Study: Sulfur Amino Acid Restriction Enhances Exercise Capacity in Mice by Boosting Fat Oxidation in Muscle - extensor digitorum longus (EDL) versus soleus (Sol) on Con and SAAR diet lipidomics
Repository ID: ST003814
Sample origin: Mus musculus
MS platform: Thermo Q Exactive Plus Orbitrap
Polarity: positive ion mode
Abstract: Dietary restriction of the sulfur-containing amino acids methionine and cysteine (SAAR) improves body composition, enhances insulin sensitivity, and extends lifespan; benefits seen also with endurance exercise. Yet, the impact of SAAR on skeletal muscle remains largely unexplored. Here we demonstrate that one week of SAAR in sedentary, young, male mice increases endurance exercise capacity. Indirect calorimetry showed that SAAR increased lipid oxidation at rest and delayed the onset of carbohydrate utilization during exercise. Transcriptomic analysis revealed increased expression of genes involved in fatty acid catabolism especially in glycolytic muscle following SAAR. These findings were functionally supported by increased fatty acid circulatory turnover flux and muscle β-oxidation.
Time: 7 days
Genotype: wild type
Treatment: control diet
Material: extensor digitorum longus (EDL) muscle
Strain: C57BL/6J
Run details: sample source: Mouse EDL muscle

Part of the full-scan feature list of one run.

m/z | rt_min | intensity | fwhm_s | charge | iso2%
838.558 | 11.85 | 8.0e5 | 13 | 1 | -
552.535 | 11.85 | 3.5e5 | 34 | 1 | -
874.567 | 11.85 | 3.2e5 | 11 | 1 | -
479.243 | 11.87 | 6.8e5 | 14 | 1 | -
303.304 | 11.87 | 3.5e5 | 10 | 1 | -
463.368 | 11.87 | 2.9e5 | 10 | - | -
494.565 | 11.87 | 2.2e5 | 10 | - | -
403.356 | 11.87 | 1.5e5 | 85 | - | -
772.728 | 11.87 | 1.5e5 | 31 | 1 | -
437.446 | 11.90 | 1.1e6 | 10 | 1 | -
383.399 | 11.90 | 8.5e5 | 10 | 1 | -
374.341 | 11.90 | 5.1e5 | 10 | 1 | -
750.600 | 11.90 | 4.7e5 | 14 | 1 | -
875.212 | 11.90 | 4.3e5 | 8 | 1 | -
477.383 | 11.90 | 4.2e5 | 10 | - | -
379.320 | 11.90 | 3.0e5 | 10 | - | -
268.263 | 11.90 | 2.1e5 | 10 | - | -
254.247 | 11.90 | 1.7e5 | 11 | - | -
333.315 | 11.90 | 1.6e5 | 72 | - | -
672.402 | 11.90 | 1.6e5 | 8 | - | -
473.317 | 11.92 | 2.5e5 | 8 | 1 | -
560.422 | 11.92 | 1.9e5 | 7 | - | -
338.140 | 11.92 | 1.7e5 | 10 | - | -
296.294 | 11.92 | 1.6e5 | 10 | - | -
254.018 | 11.94 | 1.9e5 | 10 | - | -
549.487 | 11.94 | 1.8e5 | 8 | - | -
420.404 | 11.94 | 1.8e5 | 11 | - | -
489.312 | 11.97 | 3.3e5 | 8 | 1 | -
614.598 | 11.97 | 2.9e5 | 13 | 1 | -
576.417 | 11.97 | 2.4e5 | 6 | - | -
642.629 | 11.99 | 9.2e5 | 10 | 1 | -
882.527 | 11.99 | 3.3e5 | 22 | 1 | -
658.292 | 11.99 | 1.7e5 | 7 | - | -
900.561 | 11.99 | 1.6e5 | 7 | - | -
634.613 | 11.99 | 1.5e5 | 8 | - | -
444.368 | 12.01 | 5.8e5 | 8 | - | -
252.021 | 12.01 | 3.0e5 | 11 | - | -
469.119 | 12.01 | 2.4e5 | 11 | - | -
969.569 | 12.04 | 1.1e6 | 8 | 1 | 20
553.263 | 12.04 | 9.7e5 | 10 | 1 | -
483.271 | 12.04 | 9.6e5 | 12 | 1 | -
329.242 | 12.04 | 8.8e5 | 11 | 1 | -
950.635 | 12.04 | 8.0e5 | 8 | 1 | -
717.613 | 12.04 | 6.5e5 | 18 | 1 | -
376.297 | 12.04 | 6.3e5 | 8 | - | -
449.323 | 12.04 | 4.8e5 | 7 | - | -
365.302 | 12.04 | 4.7e5 | 17 | - | -
531.281 | 12.04 | 4.4e5 | 10 | 1 | -
526.316 | 12.04 | 3.8e5 | 12 | 1 | -
381.372 | 12.04 | 3.7e5 | 42 | - | -
517.459 | 12.04 | 3.5e5 | 8 | - | -
358.308 | 12.04 | 3.5e5 | 10 | - | -
355.299 | 12.04 | 3.5e5 | 102 | - | -
441.224 | 12.04 | 3.4e5 | 162 | 1 | -
418.222 | 12.04 | 3.2e5 | 15 | - | -
955.590 | 12.04 | 3.1e5 | 7 | 1 | -
417.372 | 12.04 | 2.8e5 | 82 | - | -
531.271 | 12.04 | 2.5e5 | 11 | - | -
309.203 | 12.04 | 2.4e5 | 11 | - | -
484.377 | 12.04 | 2.2e5 | 13 | - | -
437.272 | 12.04 | 2.2e5 | 162 | - | -
332.156 | 12.04 | 2.1e5 | 8 | - | -
546.285 | 12.04 | 2.1e5 | 18 | - | -
419.242 | 12.04 | 2.1e5 | 54 | - | -
548.307 | 12.04 | 2.1e5 | 11 | - | -
506.360 | 12.04 | 2.1e5 | 6 | - | -
698.285 | 12.04 | 1.9e5 | 6 | - | -
467.349 | 12.04 | 1.9e5 | 10 | - | -
465.319 | 12.04 | 1.9e5 | 7 | - | -
630.385 | 12.04 | 1.9e5 | 10 | - | -
904.510 | 12.04 | 1.8e5 | 11 | 1 | -
739.594 | 12.04 | 1.7e5 | 17 | 1 | -
762.128 | 12.04 | 1.7e5 | 12 | - | -
461.289 | 12.04 | 1.7e5 | 21 | - | -
404.315 | 12.04 | 1.7e5 | 8 | - | -
295.115 | 12.04 | 1.6e5 | 11 | - | -
389.341 | 12.04 | 1.6e5 | 82 | - | -
405.333 | 12.04 | 1.5e5 | 8 | - | -
379.297 | 12.04 | 1.5e5 | 8 | - | -
418.258 | 12.06 | 1.4e6 | 18 | 1 | -
704.631 | 12.06 | 1.4e6 | 15 | 1 | -
423.214 | 12.06 | 1.3e6 | 11 | 1 | -
702.507 | 12.06 | 1.1e6 | 10 | 1 | 12
850.250 | 12.06 | 9.4e5 | 8 | 1 | 52
724.488 | 12.06 | 8.0e5 | 7 | 1 | -
363.156 | 12.06 | 7.2e5 | 10 | 1 | -
466.258 | 12.06 | 6.6e5 | 15 | 1 | -
393.297 | 12.06 | 6.6e5 | 10 | 1 | 22
707.605 | 12.06 | 6.5e5 | 10 | 1 | -
421.328 | 12.06 | 5.6e5 | 8 | - | -
866.590 | 12.06 | 5.2e5 | 15 | 1 | -
357.315 | 12.06 | 5.0e5 | 83 | 1 | -
463.354 | 12.06 | 5.0e5 | 11 | 1 | -
460.363 | 12.06 | 4.9e5 | 8 | - | -
321.240 | 12.06 | 4.7e5 | 10 | - | -
739.574 | 12.06 | 4.6e5 | 11 | 1 | -
359.330 | 12.06 | 4.5e5 | 55 | - | -
471.214 | 12.06 | 4.5e5 | 11 | 1 | -
726.507 | 12.06 | 4.3e5 | 10 | 1 | -
332.292 | 12.06 | 4.3e5 | 8 | - | -
